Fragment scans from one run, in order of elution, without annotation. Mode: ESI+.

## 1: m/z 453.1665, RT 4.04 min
Ion m/z	INTENSITY (%)
453.1696	100
233.9336	11
434.2768	11
216.9238	10
298.1166	9
370.7712	9
80.9460	8
257.0901	8
451.2571	8
335.1530	8
308.9874	7
390.9843	6
312.9744	5
161.1349	5

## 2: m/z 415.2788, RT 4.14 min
Ion m/z	INTENSITY (%)
415.2825	100
226.8275	13
413.2433	13
372.1960	10
312.2375	10
276.2105	10
413.1971	10
213.0422	9
268.9037	8
373.1364	8
237.1949	7
302.6796	7
357.2388	7
217.1032	6
341.1704	6
221.1534	6
357.2661	6
181.1213	5

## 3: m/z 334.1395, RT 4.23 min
Ion m/z	INTENSITY (%)
334.1414	100
123.1191	7
254.8888	6
108.8913	6
316.2126	6
330.8888	5
143.1048	5
162.1590	4
139.1013	4

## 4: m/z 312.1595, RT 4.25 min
Ion m/z	INTENSITY (%)
227.0710	100
312.1569	82
112.0749	57
169.0641	29
164.1083	13
228.0791	11
197.0555	10
225.0384	9
199.0742	8
170.0649	7
295.2298	7
131.0451	7
113.9329	6
223.0564	6
177.0302	6
113.0757	5
200.0770	5
299.1388	5
148.0851	5
184.0729	5
218.8631	5
138.0885	5
305.0882	5
142.0697	4
161.0561	4
129.0542	4
141.0693	4
150.0691	4
268.9550	4
286.0995	4
157.0635	3
288.8389	3

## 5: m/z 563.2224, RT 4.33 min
Ion m/z	INTENSITY (%)
387.1866	100
563.2169	28
388.1899	27
343.2007	22
282.2762	19
220.8928	16
457.3032	13
268.8075	12
499.1777	12
333.1263	10
521.0486	10
327.1000	10
345.1422	10
355.2672	10
507.2471	10
386.6926	9
526.3189	9
330.9955	8
406.1413	8
523.3501	8
441.1543	8
560.1445	8
561.0200	7
431.1850	7
499.2800	7
542.2885	6
561.2816	6
423.2801	6
366.0229	6
483.1977	6

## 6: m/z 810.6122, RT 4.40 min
Ion m/z	INTENSITY (%)
184.0724	100
371.1668	9
390.8205	8
584.2675	8
235.9553	8
429.1341	7
540.7980	7
634.9462	7
706.9743	7
807.4628	7
526.3247	7
534.9188	7
633.0104	7
527.1700	6
576.8962	6
556.0348	6
618.6901	6
717.2217	6
392.2500	6
704.9244	6
666.9760	6
709.6482	6
395.9010	6
307.1524	5
638.7670	5
267.2671	5
323.1372	5
427.1909	5
750.8967	5
267.1158	5
536.7606	5
725.9589	5
627.5142	5
635.1895	5
712.7289	5
351.0594	4

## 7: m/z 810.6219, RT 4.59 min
Ion m/z	INTENSITY (%)
184.0726	100
810.6102	21
80.9485	10
652.2080	7
124.9968	6
404.2332	5
597.2478	5
419.2112	5
641.4390	5
508.3114	4
693.1307	4
454.2143	4
254.8244	4
738.0840	4
185.0751	4
388.8728	4
699.1318	4
184.0397	3
323.1305	3

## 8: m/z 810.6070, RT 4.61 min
Ion m/z	INTENSITY (%)
184.0723	100
810.5969	68
329.2149	7
296.7827	7
555.0215	7
745.7991	7
187.0462	6
508.8985	6
607.8575	6
497.2823	6
277.9764	5
719.2692	5
184.0082	5
793.4568	5
435.1226	4
232.8254	4
381.1359	4
763.5748	4
435.3071	4
409.1913	4
747.0308	4
496.3690	3
326.2629	3
525.1497	3
680.3238	3
383.9435	3

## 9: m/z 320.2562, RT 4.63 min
Ion m/z	INTENSITY (%)
320.2539	100
138.9025	10
303.2288	10
155.9753	9
160.9143	6
255.2361	6
318.2907	5
300.2747	5
298.9443	4

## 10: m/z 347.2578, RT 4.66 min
Ion m/z	INTENSITY (%)
151.0391	100
347.2553	95
329.2459	52
147.0824	35
133.0328	30
330.2525	28
161.0604	17
175.0762	16
305.2025	12
272.0015	11
135.0396	11
133.0640	10
301.2470	10
153.0550	8
136.0504	8
331.2957	8
107.0482	8
302.0208	8
273.7030	7
189.1279	7
217.1617	7
230.0325	7
306.1702	7
152.0503	6
245.1544	6
280.8476	6
246.9490	6
260.1734	6
329.2043	6
179.1776	5
77.0052	5
345.0379	5
311.1631	5
286.1370	4
193.0789	4
329.4095	4

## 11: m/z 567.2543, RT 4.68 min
Ion m/z	INTENSITY (%)
391.2239	100
567.2546	54
392.2278	49
221.0039	12
390.3394	12
565.5401	8
187.9463	7
344.1665	6
291.2248	6
371.1612	6
409.7787	6
465.3498	6
421.2804	6
531.2886	6
222.0049	5
282.2834	5
393.2206	5
549.0756	5
351.2116	5
520.2535	5
234.1565	5
359.2155	5
237.1259	4
355.2228	4
463.2482	4
194.9351	4
312.2579	4
513.2731	3
530.8927	3
526.7563	3
554.2951	3
232.8339	3

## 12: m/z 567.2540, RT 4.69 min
Ion m/z	INTENSITY (%)
391.2220	100
567.2476	31
347.2280	14
392.2238	14
225.8804	13
258.8791	13
291.1906	13
310.3128	12
354.0572	12
299.2744	11
354.8329	11
309.3191	11
312.8967	11
431.1387	10
465.2585	10
499.1504	10
151.1510	10
222.9730	10
463.2164	10
290.7959	9
208.2359	9
333.1756	9
506.3250	9
506.3919	9
386.9100	9
217.0859	8
380.9170	8
438.1116	8
501.3925	7
507.2925	7
196.8669	7
387.1423	7
523.7077	6
305.1473	6
515.4055	6
323.1544	6

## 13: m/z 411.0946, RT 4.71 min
Ion m/z	INTENSITY (%)
411.0957	100
224.9240	7
351.2641	6
358.2872	5
305.2382	5
324.8246	5
371.1622	5
263.3159	4
227.0830	4
157.1015	4
387.2584	4
409.2318	4
266.1388	3
313.2752	3
349.2704	3

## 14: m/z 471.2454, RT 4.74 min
Ion m/z	INTENSITY (%)
471.2491	100
134.9819	19
259.0967	15
324.7820	15
469.4220	15
288.0733	12
410.2442	12
175.0750	10
440.9565	10
281.2130	9
288.9372	9
455.3449	9
133.0894	9
109.1008	8
194.0282	8
217.9583	7
447.2462	7
167.1035	7
345.2354	6
409.0231	6
433.3382	6
415.2719	5

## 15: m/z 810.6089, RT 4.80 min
Ion m/z	INTENSITY (%)
184.0737	100
810.6038	84
185.0742	8
102.9289	3
510.3009	3

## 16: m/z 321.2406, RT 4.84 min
Ion m/z	INTENSITY (%)
321.2396	100
319.2251	32
289.2512	7
191.9717	6

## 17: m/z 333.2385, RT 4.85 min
Ion m/z	INTENSITY (%)
333.2403	100
95.0959	14
168.1445	14
271.2204	11
310.2288	11
145.0694	10
331.2227	8
83.0177	8
216.9164	8
293.1303	8
91.0536	7
240.2635	7
308.9083	7
327.7164	5

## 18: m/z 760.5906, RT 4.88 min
Ion m/z	INTENSITY (%)
184.0728	100
758.5771	20
185.0733	19
86.0944	6
463.3560	5
248.8809	5
342.2423	5
483.3079	5
185.0461	4
315.1862	4
554.1960	4
97.1001	4
574.0216	4
727.4216	4
757.6182	4
591.3893	4
312.7872	4
756.2217	3
363.2004	3
457.2198	3
476.1655	3
599.3992	3
661.4751	3
758.1309	3

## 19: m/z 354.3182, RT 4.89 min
Ion m/z	INTENSITY (%)
331.3006	100
313.2866	23
113.0779	15
349.3079	13
117.0727	11
319.2615	10
313.0852	10
293.2702	9
159.1181	8
81.0720	8
111.0593	8
141.9756	8
132.0777	7
203.0383	7
331.2107	7
333.3044	7
330.1351	6
295.2773	6
95.0156	6
293.2073	6
122.0670	5
183.0582	5
306.1503	5
312.2026	5
329.2924	5
307.1345	5
336.1857	4
142.0515	4
313.6874	4

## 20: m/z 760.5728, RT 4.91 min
Ion m/z	INTENSITY (%)
184.0729	100
760.5807	22
758.5711	7
95.0896	5
757.6262	5
443.2247	4
415.1745	4
125.0011	4
182.1239	4
505.2424	4
694.0977	4
374.1959	4
758.6429	4
321.2394	3
159.0404	3
268.8799	3
644.0009	3
280.9796	3

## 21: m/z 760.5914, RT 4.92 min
Ion m/z	INTENSITY (%)
184.0737	100
760.5811	30
758.5774	15
759.0165	6
185.0727	5
573.4205	5
385.2210	5
343.2236	5
629.1273	5
379.1976	5
457.2046	5
86.0986	4
459.2523	4
249.0038	4
739.0002	4
124.9955	4
458.8138	4
742.1146	4
523.3152	4
677.2382	4
204.0901	4
409.3046	4
479.2157	4
488.8665	3
507.8943	3
704.4914	3
380.2675	3
616.3157	3

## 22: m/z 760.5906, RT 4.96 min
Ion m/z	INTENSITY (%)
184.0718	100
760.5875	45
758.5648	25
185.0727	9
379.2805	6
468.1762	5
689.4616	4
470.0329	4
483.7398	4
299.1548	4
325.0308	4
165.9352	4
426.7552	4
508.3169	4
618.3515	3
758.6616	3
420.2640	3
514.2252	3

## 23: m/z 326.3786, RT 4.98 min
Ion m/z	INTENSITY (%)
326.3800	100
284.9266	13
133.0809	9
153.1259	9
119.0850	8
114.9361	8
181.1199	8
161.1282	8
186.2156	7
299.8839	6
324.3200	6
214.9832	6
314.0244	5
149.9848	4

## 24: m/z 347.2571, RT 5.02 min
Ion m/z	INTENSITY (%)
347.2547	100
267.9200	11
302.0149	11
282.8886	10
264.2023	9
231.0251	9
189.0260	8
213.0061	8
345.7423	7

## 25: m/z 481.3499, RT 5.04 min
Ion m/z	INTENSITY (%)
481.3547	100
339.2610	10
479.3485	9
405.3297	9
316.2730	8
463.2987	7
445.3329	7
467.3770	6
155.1101	6
135.1153	6
329.2555	6
291.2063	6
475.1996	6
444.3120	5
466.3550	5
158.9961	5
339.2353	5
299.1391	5
179.1418	5
443.3788	5
447.3491	5
417.7673	4
80.9492	4
293.1136	4
300.2201	4
433.3492	4
413.3505	4
424.3536	4
455.6974	4
465.2959	4
479.4034	4
355.2333	3
393.9894	3
419.3499	3
463.3426	3
367.2634	3

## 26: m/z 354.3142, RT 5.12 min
Ion m/z	INTENSITY (%)
331.3026	100
354.3188	64
332.3082	53
113.0785	31
77.0074	30
313.2932	27
75.0260	24
101.0444	23
337.2777	17
157.0883	16
335.2908	15
129.0722	15
95.0188	14
79.0200	13
143.0715	13
83.0838	13
131.0838	12
149.0798	12
333.3062	12
99.0531	11
352.2765	11
128.0963	11
205.1276	11
97.0812	11
135.0840	10
313.3687	10
97.1027	10
350.3133	10
352.3287	10
309.8618	9
312.2894	9
349.3115	9
167.1413	9
125.0638	8
289.2894	8
184.1189	8

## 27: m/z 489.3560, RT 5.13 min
Ion m/z	INTENSITY (%)
489.3518	100
487.3394	34
487.3783	24
281.2480	16
343.2651	15
401.3089	15
451.2285	14
431.2666	12
486.3415	12
207.1740	11
100.0848	11
201.1650	11
299.2546	11
122.0779	10
235.1657	10
137.0959	10
172.1463	9
183.1747	9
135.1156	9
261.1908	9
300.2756	9
319.2639	9
188.1308	9
455.3517	9
487.0957	9
238.0404	8
263.0888	8
375.2646	8
379.2692	8
393.3478	8
486.1157	8
371.2303	8
457.8240	8
363.2660	7
427.2426	7
129.1288	7

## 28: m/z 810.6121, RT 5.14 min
Ion m/z	INTENSITY (%)
184.0726	100
810.6018	65
185.0783	5
808.5841	3

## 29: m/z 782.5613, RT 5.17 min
Ion m/z	INTENSITY (%)
184.0717	100
782.5635	57
185.0757	11
441.2324	9
124.9980	8
96.9240	8
599.5118	7
327.2624	6
361.2874	6
467.2271	6
721.4948	6
191.8552	6
520.0994	5
619.1165	5
330.1895	5
570.2498	5
600.4940	5
312.8432	5
588.5309	4
686.2282	4
721.0486	4
460.6999	4
705.0783	4
723.5388	4
501.3687	4
186.0780	4
530.8350	4
668.2986	4
723.4763	4
300.7946	4
409.8024	4
741.9724	4
146.9792	3
427.2371	3
724.5012	3
537.9539	3

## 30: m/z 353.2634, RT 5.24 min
Ion m/z	INTENSITY (%)
331.3039	100
313.2890	29
131.0907	24
314.2981	21
349.3035	17
329.2827	16
251.0167	15
332.3070	15
110.1012	13
95.0168	13
147.0899	13
181.0509	12
293.2666	12
80.9479	11
243.2103	11
113.0743	10
95.0859	9
127.0908	9
222.0061	9
216.9244	8
231.0697	8
254.2414	8
289.2556	7
283.2480	7
335.3010	7
351.1807	7
132.9855	7

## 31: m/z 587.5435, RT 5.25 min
Ion m/z	INTENSITY (%)
587.5481	100
279.2310	9
467.4154	6
384.2133	6
293.2094	5
300.0995	4
420.7534	4
254.8242	4
439.2800	4
531.3047	4
549.3119	4
397.1881	4
568.4011	4
499.1198	4
188.1463	4
351.0089	3
299.0754	3
300.1432	3
456.3080	3
489.4015	3
558.0064	3
401.3386	3
257.2282	3
299.1494	3
487.2812	3
529.2920	3
553.4078	3
572.4183	3
585.4162	3
384.2938	3
426.7373	3
448.3479	3
462.4115	3
585.1342	3
323.1441	3
360.9899	3

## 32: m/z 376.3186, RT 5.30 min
Ion m/z	INTENSITY (%)
376.3180	100
198.8647	4
353.1843	4
343.2634	4
162.0179	3

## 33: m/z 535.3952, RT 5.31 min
Ion m/z	INTENSITY (%)
535.3993	100
340.2585	35
339.2549	34
533.3738	18
521.4116	17
499.3395	17
121.1029	16
519.4028	16
532.3706	15
499.4012	13
519.3721	13
277.2186	12
365.2637	12
521.3600	12
339.2136	11
373.2726	11
371.3111	11
340.2123	10
244.2141	10
241.1312	10
477.3492	10
86.0965	10
295.2196	10
347.2488	9
221.1510	9
342.1444	9
334.2392	9
137.0563	8
137.1019	8
143.1077	8
261.2163	8
198.8616	8
367.3013	8
257.1880	8
278.2122	8
362.2397	8

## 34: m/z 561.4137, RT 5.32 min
Ion m/z	INTENSITY (%)
561.4090	100
559.3990	80
310.3169	50
282.2812	38
309.3298	25
327.3272	24
559.3546	23
281.1738	22
559.5139	22
299.2570	18
559.4618	18
281.2991	17
558.3823	17
237.0765	15
327.2697	12
362.2322	12
430.1402	11
474.3582	11
502.3231	11
311.1859	11
559.2030	11
109.1017	10
311.2869	10
441.1378	10
285.1207	10
165.1539	10
422.7744	10
544.4590	10
318.1758	10
197.1889	9
225.0830	9
389.9771	9
485.5866	9
525.4634	9
436.9752	9
236.0767	8

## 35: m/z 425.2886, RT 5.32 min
Ion m/z	INTENSITY (%)
425.2878	100
387.3312	12
254.1452	11
95.0866	8
324.1472	8
259.8304	7
318.9677	7
399.7597	7
138.9151	7
198.0042	6
423.1852	6
378.3428	6
251.2050	6
377.1101	6
188.9247	6
423.3137	6
423.3403	6
399.3312	6
405.3423	5
137.0364	5
361.3044	5
123.0836	5
321.2213	5
405.3109	5
423.2501	5
149.0457	4
337.2594	4
391.2515	4
197.0646	4
423.2128	4
265.2255	4
385.0864	4
389.3149	4
310.8358	4
116.9478	3

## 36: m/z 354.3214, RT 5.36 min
Ion m/z	INTENSITY (%)
331.3055	100
354.3179	67
313.2911	30
77.0055	28
131.0905	28
129.0743	25
147.0842	24
332.2983	18
349.3102	17
196.9601	15
179.1433	13
275.2346	12
121.0666	11
233.1923	10
232.1586	10
111.1153	10
185.0031	10
149.0954	9
261.2061	9
93.0344	9
333.3130	9
111.0789	8
99.0623	8
296.2817	7
310.2655	7
323.1650	7
350.3181	7
332.6530	6
314.2898	6
117.0744	6

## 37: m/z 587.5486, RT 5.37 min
Ion m/z	INTENSITY (%)
587.5516	100
299.1435	13
585.4047	6
503.2776	5
283.1165	5
571.4368	5
585.3605	5
122.1040	4
223.1618	4
506.3443	4
141.1262	4
547.3496	4
297.0544	4
436.3641	4
265.9388	4
98.0678	4
218.8316	4
225.1080	4
389.2048	3
213.1637	3
275.1206	3
221.2310	3
239.1748	3
530.3467	3
341.2489	3
475.2062	3
519.3934	3
532.3204	3
120.0754	3
189.1079	3
448.3658	3
531.2858	3
281.0940	3
287.1401	3
417.3386	3
434.2234	3

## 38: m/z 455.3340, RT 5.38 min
Ion m/z	INTENSITY (%)
455.3291	100
293.0756	15
365.3258	14
401.3492	13
179.0560	12
441.3426	11
316.9582	11
135.0023	10
252.8915	9
81.0694	8
404.0562	8
261.0391	7
453.3643	7
348.8871	7
394.1802	7
452.3736	7
305.2401	7
235.2195	6
245.8421	6
411.1803	6
453.0308	6
286.8390	5
377.3362	5
419.3471	5

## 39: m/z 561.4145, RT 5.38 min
Ion m/z	INTENSITY (%)
561.4078	100
310.3117	23
559.4055	21
299.3054	13
559.5201	12
327.3454	9
272.0770	8
309.3334	7
79.0525	6
321.2554	6
287.1267	6
551.2915	6
282.2757	5
393.1524	5
281.3010	5
263.1621	5
295.8268	5
474.4305	5
418.3717	5
558.4954	5
501.2946	5
522.3190	5
226.1799	5
262.9033	5
95.0805	4
145.0482	4
339.2592	4
283.2771	4
558.3899	4
281.2341	4
195.9934	4
519.3221	4
340.2395	4
406.2998	4
458.7935	4
494.9102	4

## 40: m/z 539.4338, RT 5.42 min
Ion m/z	INTENSITY (%)
521.4208	100
503.4071	51
391.3562	34
504.4146	28
522.4203	25
379.2890	23
111.1154	22
263.2319	17
536.3898	17
485.4055	16
347.2967	13
137.0976	13
506.4122	13
129.0515	12
129.0916	12
217.1547	12
239.2021	11
363.2880	11
405.3647	11
519.4053	10
221.1540	10
83.0843	10
163.1131	10
223.1673	9
281.2459	9
283.2566	9
407.3215	9
121.1011	9
179.1742	8
361.3106	8
224.1788	8
183.1509	8
537.2629	8
537.4158	8
397.2905	8
523.4393	8

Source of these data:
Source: Homo sapiens
Instrument: maXis
Study: DrugMetabolism
